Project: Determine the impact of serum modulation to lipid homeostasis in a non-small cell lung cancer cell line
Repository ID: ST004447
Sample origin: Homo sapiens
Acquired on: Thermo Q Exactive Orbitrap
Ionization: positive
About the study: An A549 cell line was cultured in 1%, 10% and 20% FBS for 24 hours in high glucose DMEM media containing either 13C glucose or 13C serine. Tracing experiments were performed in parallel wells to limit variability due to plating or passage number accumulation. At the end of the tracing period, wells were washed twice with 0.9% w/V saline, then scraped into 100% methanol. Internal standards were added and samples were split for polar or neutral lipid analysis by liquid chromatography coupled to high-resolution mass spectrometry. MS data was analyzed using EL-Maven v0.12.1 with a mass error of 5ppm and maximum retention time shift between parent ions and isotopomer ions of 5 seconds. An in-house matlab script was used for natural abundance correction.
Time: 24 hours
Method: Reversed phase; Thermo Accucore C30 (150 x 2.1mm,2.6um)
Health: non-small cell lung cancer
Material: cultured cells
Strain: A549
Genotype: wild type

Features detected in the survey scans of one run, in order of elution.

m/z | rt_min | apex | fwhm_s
594.551 | 24.27 | 7.1e4 | 3
1356.321 | 24.29 | 6.5e4 | 11
716.617 | 24.32 | 8.5e4 | 5
327.141 | 24.32 | 6.4e4 | 13
361.326 | 24.33 | 6.1e4 | 15
1313.359 | 24.34 | 1.0e5 | 7
978.847 | 24.34 | 7.8e4 | 19
523.452 | 24.34 | 7.8e4 | 174
644.492 | 24.35 | 7.1e4 | 31
543.339 | 24.35 | 6.7e4 | 12
449.432 | 24.35 | 6.2e4 | 6
470.332 | 24.36 | 6.3e4 | 10
299.043 | 24.38 | 6.3e4 | 16
482.153 | 24.39 | 7.2e4 | 31
441.324 | 24.39 | 6.9e4 | 25
389.250 | 24.39 | 6.8e4 | 26
366.248 | 24.40 | 6.7e4 | 6
255.174 | 24.40 | 6.1e4 | 8
303.195 | 24.41 | 7.5e4 | 253
285.148 | 24.41 | 6.0e4 | 35
985.871 | 24.42 | 8.6e4 | 15
910.781 | 24.43 | 2.5e5 | 8
957.848 | 24.44 | 2.2e5 | 9
915.860 | 24.44 | 2.1e5 | 17
343.136 | 24.44 | 6.9e4 | 33
913.852 | 24.45 | 2.1e5 | 17
919.874 | 24.45 | 1.3e5 | 15
918.870 | 24.45 | 1.0e5 | 16
926.754 | 24.45 | 7.3e4 | 5
425.214 | 24.45 | 6.9e4 | 37
217.105 | 24.45 | 6.2e4 | 20
401.268 | 24.45 | 6.1e4 | 10
955.841 | 24.46 | 2.8e5 | 10
926.815 | 24.46 | 1.3e5 | 10
912.850 | 24.46 | 1.2e5 | 15
446.119 | 24.46 | 9.3e4 | 63
520.395 | 24.46 | 7.4e4 | 34
607.546 | 24.46 | 7.0e4 | 22
1007.871 | 24.46 | 6.7e4 | 10
929.827 | 24.47 | 2.2e5 | 10
